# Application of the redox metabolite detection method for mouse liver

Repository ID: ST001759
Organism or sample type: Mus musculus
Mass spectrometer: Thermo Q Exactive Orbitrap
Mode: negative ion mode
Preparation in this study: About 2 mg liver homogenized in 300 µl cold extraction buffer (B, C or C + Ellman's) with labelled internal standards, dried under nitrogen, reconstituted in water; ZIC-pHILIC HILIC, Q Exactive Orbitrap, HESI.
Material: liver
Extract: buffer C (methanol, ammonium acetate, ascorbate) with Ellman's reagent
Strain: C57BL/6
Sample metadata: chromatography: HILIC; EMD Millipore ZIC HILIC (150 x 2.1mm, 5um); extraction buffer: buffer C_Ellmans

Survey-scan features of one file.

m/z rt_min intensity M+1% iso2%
75.009 6.65 2.3e5 - -
193.024 6.65 5.4e4 - -
152.981 6.65 4.6e4 - -
189.088 6.65 4.3e4 - -
131.024 6.65 3.9e4 - -
217.108 6.65 3.8e4 - -
85.030 6.67 2.5e5 - -
130.023 6.67 1.7e5 - -
166.041 6.67 3.7e4 - -
294.994 6.70 1.4e5 - -
391.033 6.70 1.4e5 11 -
383.047 6.70 1.2e5 - -
362.993 6.70 9.4e4 - -
481.973 6.70 7.9e4 - -
293.997 6.70 5.9e4 - -
164.065 6.70 5.7e4 - -
456.940 6.70 4.9e4 - -
169.087 6.70 4.7e4 - -
461.982 6.70 4.0e4 - -
586.993 6.72 2.7e5 22 -
416.947 6.72 1.9e5 19 10
426.938 6.72 1.7e5 - -
260.993 6.72 1.6e5 - -
275.013 6.72 1.0e5 - -
276.987 6.72 9.2e4 - -
531.943 6.72 5.6e4 - -
350.110 6.72 5.1e4 - -
398.956 6.72 4.0e4 - -
229.987 6.73 2.8e5 - -
192.023 6.73 2.8e5 - -
350.976 6.73 1.5e5 - -
199.038 6.73 8.0e4 - -
273.976 6.73 7.5e4 - -
275.979 6.73 5.6e4 - -
372.971 6.73 5.6e4 - -
303.975 6.73 5.2e4 - -
261.981 6.73 4.2e4 - -
334.022 6.73 4.0e4 - -
259.130 6.74 2.4e5 - -
243.062 6.75 1.7e5 - -
177.092 6.75 9.1e4 - -
289.029 6.75 9.0e4 - -
365.036 6.75 5.0e4 - -
213.001 6.78 1.6e5 - -
252.994 6.78 6.6e4 - -
172.143 6.78 4.6e4 - -
152.030 6.80 3.7e5 14 -
333.019 6.80 2.2e5 - -
242.028 6.80 1.8e5 - -
171.066 6.80 5.0e4 - -
293.115 6.80 4.8e4 - -
96.970 6.80 4.1e4 - -
149.097 6.80 3.7e4 - -
229.987 6.82 4.3e5 - -
426.938 6.82 2.7e5 - -
586.993 6.82 2.6e5 - -
260.993 6.82 2.3e5 - -
416.947 6.82 2.0e5 - -
350.976 6.82 2.0e5 17 -
362.994 6.82 1.5e5 - -
276.988 6.82 1.4e5 - -
275.013 6.82 1.3e5 - -
321.985 6.82 1.1e5 - -
273.976 6.82 9.4e4 - -
275.979 6.82 8.5e4 - -
481.973 6.82 8.3e4 - -
531.943 6.82 7.7e4 - -
261.980 6.82 5.0e4 - -
138.986 6.83 6.3e5 - -
202.120 6.83 4.5e4 - -
325.042 6.85 1.5e5 15 -
149.046 6.85 1.2e5 - -
152.023 6.85 1.2e5 - -
115.004 6.85 8.4e4 - -
108.020 6.85 6.0e4 - -
244.906 6.85 3.9e4 - -
151.020 6.88 5.0e4 - -
206.950 6.88 4.9e4 - -
146.082 6.90 3.8e4 - -
364.992 6.92 6.3e5 11 6
276.988 6.92 3.8e5 - -
321.985 6.92 3.7e5 - -
275.980 6.92 3.6e5 - -
303.975 6.92 3.4e5 - -
273.976 6.92 3.2e5 - -
416.948 6.92 3.2e5 19 9
586.994 6.92 3.0e5 19 -
362.994 6.92 3.0e5 - -
531.944 6.92 2.5e5 - -
261.981 6.92 2.0e5 - -
481.973 6.92 1.9e5 - -
277.996 6.92 1.8e5 - -
398.957 6.92 1.5e5 - -
461.983 6.92 1.4e5 - -
231.982 6.92 9.6e4 - -
231.989 6.92 9.2e4 - -
301.011 6.92 8.8e4 - -
343.968 6.92 8.0e4 - -
432.921 6.92 6.9e4 - -
274.001 6.92 6.3e4 - -
277.944 6.92 6.0e4 - -
227.005 6.92 5.8e4 - -
372.958 6.92 4.6e4 - -
661.123 6.92 4.4e4 - -
275.013 6.93 3.6e5 - -
122.991 6.93 2.8e5 - -
178.992 6.93 2.8e5 - -
110.991 6.93 2.3e5 - -
148.994 6.93 1.7e5 - -
267.074 6.93 1.6e5 - -
193.008 6.93 1.4e5 - -
228.013 6.93 1.3e5 - -
122.968 6.93 7.9e4 - -
232.974 6.93 7.8e4 - -
235.121 6.93 6.8e4 - -
277.145 6.93 5.9e4 - -
514.285 6.93 5.6e4 - -
302.088 6.93 4.9e4 - -
169.124 6.93 4.8e4 - -
371.066 6.93 4.2e4 - -
222.982 6.93 4.2e4 - -
173.082 6.93 4.0e4 - -
244.985 6.93 3.7e4 - -
102.056 6.95 1.2e5 - -
185.118 6.95 3.8e4 - -
187.098 6.98 6.6e4 - -
198.954 6.98 5.0e4 - -
173.057 7.00 2.8e5 - -
258.921 7.00 4.4e4 - -
182.536 7.03 1.1e5 - -
175.073 7.03 5.6e4 - -
388.062 7.03 5.4e4 - -
128.072 7.05 6.8e4 - -
222.915 7.05 4.0e4 - -
366.080 7.07 5.1e5 13 11
260.993 7.07 2.7e5 14 8
426.937 7.07 2.7e5 17 14
229.987 7.07 2.6e5 13 10
416.947 7.07 2.1e5 19 -
364.991 7.07 1.8e5 - -
350.976 7.07 1.6e5 - -
586.993 7.07 1.3e5 27 -
276.988 7.07 1.3e5 - -
275.013 7.07 1.2e5 - -
362.993 7.07 1.0e5 21 -
531.943 7.07 9.5e4 - -
321.985 7.07 8.5e4 - -
481.973 7.07 7.7e4 - -
303.975 7.07 7.0e4 - -
275.979 7.07 6.6e4 - -
273.976 7.07 5.8e4 - -
461.982 7.07 5.6e4 - -
398.957 7.07 5.0e4 - -
343.968 7.07 4.8e4 - -
277.996 7.07 3.9e4 - -
661.122 7.07 3.9e4 - -
169.992 7.08 4.3e5 - -
138.986 7.08 4.0e5 - -
302.161 7.08 1.4e5 - -
178.992 7.08 1.3e5 - -
159.066 7.08 8.7e4 - -
456.940 7.08 6.5e4 - -
148.994 7.08 6.4e4 - -
514.285 7.08 4.8e4 - -
228.013 7.08 4.3e4 - -
172.143 7.08 4.2e4 - -
132.067 7.08 4.1e4 - -
317.975 7.10 1.2e5 20 13
156.943 7.10 6.1e4 - -
117.056 7.10 4.1e4 - -
177.041 7.13 2.7e5 10 -
172.958 7.13 1.6e5 - -
188.939 7.13 1.1e5 - -
154.947 7.13 5.3e4 - -
122.086 7.13 5.2e4 - -
219.099 7.13 4.0e4 - -
228.932 7.15 1.1e5 - -
162.960 7.15 7.4e4 - -
204.913 7.15 7.0e4 - -
140.978 7.15 6.6e4 - -
206.950 7.15 5.8e4 - -
254.034 7.15 5.0e4 - -
159.030 7.15 3.9e4 - -
138.986 7.20 4.6e5 - -
229.987 7.20 3.5e5 - -
426.937 7.20 2.8e5 - -
416.947 7.20 2.6e5 17 -
260.993 7.20 2.4e5 20 -
350.976 7.20 2.2e5 - -
364.991 7.20 2.1e5 - -
362.994 7.20 1.3e5 - -
275.013 7.20 1.3e5 11 -
276.988 7.20 1.0e5 - -
531.943 7.20 8.8e4 - -
275.980 7.20 8.5e4 - -
481.973 7.20 8.0e4 - -
273.976 7.20 6.0e4 - -
343.968 7.20 5.5e4 - -
228.013 7.20 5.4e4 - -
321.985 7.20 5.4e4 - -
303.975 7.20 5.3e4 - -
461.983 7.20 4.8e4 - -
456.940 7.20 4.7e4 - -
398.956 7.20 4.5e4 - -
274.130 7.20 4.4e4 - -
169.087 7.23 4.7e4 - -
807.140 7.23 3.8e4 - -
282.084 7.25 1.9e5 - -
255.089 7.25 4.1e4 - -
255.032 7.27 3.9e4 - -
254.698 7.28 1.9e5 - -
410.564 7.28 1.5e5 41 -
806.136 7.28 1.1e5 - -
179.056 7.28 9.3e4 - -
883.125 7.28 7.9e4 - -
302.055 7.28 7.0e4 - -
458.903 7.28 6.3e4 - -
822.140 7.28 6.1e4 - -
344.036 7.28 5.1e4 - -
208.993 7.28 4.0e4 - -
455.097 7.30 6.9e4 24 -
684.130 7.30 3.8e4 - -
531.943 7.32 1.2e5 19 -
586.993 7.32 9.8e4 27 -
461.983 7.32 8.1e4 - -
229.987 7.33 4.7e5 - -
426.937 7.33 4.6e5 14 12
364.991 7.33 4.5e5 - -
178.992 7.33 3.6e5 - -
341.560 7.33 2.9e5 - -
394.939 7.33 2.7e5 - -
441.057 7.33 2.2e5 31 -
362.994 7.33 2.1e5 14 -
394.987 7.33 2.0e5 - -
275.013 7.33 1.8e5 12 -
148.994 7.33 1.5e5 - -
321.985 7.33 1.5e5 11 -
481.972 7.33 1.4e5 - -
193.008 7.33 1.2e5 - -
273.976 7.33 9.6e4 - -
228.013 7.33 7.4e4 - -
395.008 7.33 6.5e4 - -
227.045 7.33 5.9e4 - -
120.999 7.33 5.7e4 - -
200.018 7.33 5.2e4 - -
107.991 7.33 4.9e4 - -
213.982 7.33 4.7e4 - -
274.000 7.33 4.5e4 - -
309.985 7.33 4.1e4 - -
379.007 7.33 4.0e4 - -
366.987 7.33 4.0e4 - -
410.960 7.33 3.8e4 - -
206.031 7.35 5.5e5 8 -
100.986 7.35 2.3e5 - -
219.032 7.35 7.4e4 - -
240.110 7.35 5.8e4 - -
255.110 7.35 5.3e4 - -
156.943 7.35 4.3e4 - -
154.943 7.35 4.1e4 - -
415.009 7.35 3.8e4 - -
342.061 7.38 8.3e4 - -
149.046 7.38 7.2e4 - -
222.982 7.38 4.7e4 - -
265.074 7.38 4.4e4 - -
110.991 7.40 1.5e5 - -
96.977 7.40 1.1e5 - -
164.058 7.40 6.9e4 - -
261.980 7.40 5.9e4 - -
277.996 7.40 5.6e4 - -
230.990 7.40 5.5e4 - -
151.981 7.40 4.6e4 - -
141.019 7.40 4.1e4 - -
554.069 7.42 9.1e4 - -
88.040 7.43 2.8e5 - -
98.743 7.43 7.8e4 - -
456.940 7.43 7.6e4 - -
343.968 7.43 6.4e4 23 -
137.967 7.43 5.3e4 - -
679.045 7.43 4.7e4 27 -
120.070 7.43 4.1e4 - -
260.993 7.45 3.1e5 16 12
416.947 7.45 3.0e5 16 10
350.976 7.45 2.1e5 15 -
276.988 7.45 1.6e5 - -
275.979 7.45 9.5e4 - -
303.975 7.45 7.4e4 - -
586.097 7.45 7.0e4 - -
661.122 7.45 4.5e4 - -
355.074 7.45 1.7e5 13 -
131.046 7.45 8.7e4 - -
398.956 7.45 7.7e4 - -
133.087 7.45 7.4e4 - -
115.059 7.45 7.3e4 - -
432.921 7.45 6.0e4 - -
267.073 7.45 5.2e4 - -
151.996 7.45 4.2e4 - -
171.988 7.45 4.1e4 - -
292.544 7.45 4.0e4 - -
267.109 7.47 7.7e4 - -
300.040 7.48 1.0e5 - -
162.041 7.48 4.8e4 - -
151.061 7.50 5.5e5 5 -
202.049 7.50 1.5e5 - -
168.078 7.50 6.0e4 - -
305.051 7.52 1.5e5 12 -
88.004 7.53 1.5e5 - -
261.062 7.53 8.5e4 - -
242.041 7.53 7.1e4 - -
196.029 7.53 6.3e4 - -
187.109 7.53 5.6e4 - -
339.835 7.53 4.7e4 - -
195.051 7.53 4.2e4 - -
190.094 7.55 1.0e5 - -
456.940 7.55 6.7e4 - -
679.045 7.55 5.1e4 - -
351.074 7.55 4.9e4 - -
379.007 7.55 4.4e4 - -
481.973 7.57 7.2e4 - -
259.985 7.58 6.2e5 - -
307.989 7.58 5.0e5 - -
308.981 7.58 3.9e5 - -
229.987 7.58 3.7e5 - -
276.988 7.58 2.3e5 - -
531.944 7.58 1.2e5 24 -
586.993 7.58 1.0e5 21 -
417.951 7.58 6.3e4 - -
394.923 7.58 6.2e4 - -
341.833 7.58 6.0e4 - -
213.982 7.58 4.5e4 - -
216.099 7.60 1.6e5 - -
151.997 7.60 7.3e4 - -
92.022 7.60 6.1e4 - -
416.143 7.60 5.9e4 - -
93.001 7.60 4.3e4 - -
93.018 7.60 3.9e4 - -
190.036 7.63 4.8e5 - -
156.943 7.63 4.3e4 - -
80.917 7.65 1.1e5 - -
169.087 7.65 5.1e4 - -
584.978 7.67 4.6e4 - -
276.987 7.68 5.6e5 - -
812.924 7.68 4.7e5 - -
110.991 7.68 4.6e5 - -
130.015 7.68 4.5e5 - -
122.991 7.68 4.4e5 - -
321.985 7.68 4.3e5 18 -
426.937 7.68 4.2e5 27 22
416.947 7.68 3.5e5 - -
362.994 7.68 3.3e5 - -
178.992 7.68 3.3e5 - -
273.976 7.68 3.1e5 - -
303.975 7.68 3.0e5 - -
275.980 7.68 3.0e5 - -
98.743 7.68 2.8e5 - -
277.996 7.68 2.7e5 - -
275.013 7.68 2.6e5 - -
398.957 7.68 2.0e5 - -
531.943 7.68 1.7e5 - -
261.980 7.68 1.7e5 - -
148.994 7.68 1.6e5 - -
123.999 7.68 1.2e5 - -
228.013 7.68 1.1e5 - -
481.972 7.68 1.1e5 - -
277.944 7.68 1.0e5 - -
410.959 7.68 9.5e4 - -
432.921 7.68 8.7e4 - -
661.123 7.68 8.2e4 - -
461.982 7.68 8.2e4 - -
274.000 7.68 7.9e4 - -
343.968 7.68 7.8e4 - -
120.999 7.68 5.7e4 - -
345.001 7.68 5.6e4 - -
472.942 7.68 5.4e4 - -
376.050 7.68 4.9e4 - -
372.957 7.68 4.4e4 - -
224.083 7.68 4.3e4 - -
241.145 7.68 4.1e4 - -
143.035 7.68 3.8e4 - -
108.004 7.68 3.8e4 - -
272.944 7.70 5.1e5 7 -
270.946 7.70 4.5e5 7 -
78.919 7.70 1.0e5 - -
141.067 7.70 8.9e4 - -
295.885 7.70 7.5e4 - -
297.883 7.70 6.9e4 - -
229.987 7.73 5.8e5 - -
562.995 7.73 3.9e5 - -
260.993 7.73 3.8e5 - -
350.976 7.73 3.4e5 - -
364.991 7.73 2.9e5 - -
426.938 7.73 2.7e5 - -
276.988 7.73 2.0e5 - -
275.013 7.73 1.7e5 - -
93.019 7.73 3.9e4 - -
247.994 7.75 4.8e4 - -
380.046 7.75 4.7e4 - -
185.007 7.75 4.1e4 - -
189.003 7.78 2.0e5 - -
193.072 7.78 4.4e4 - -
163.017 7.78 3.7e4 - -
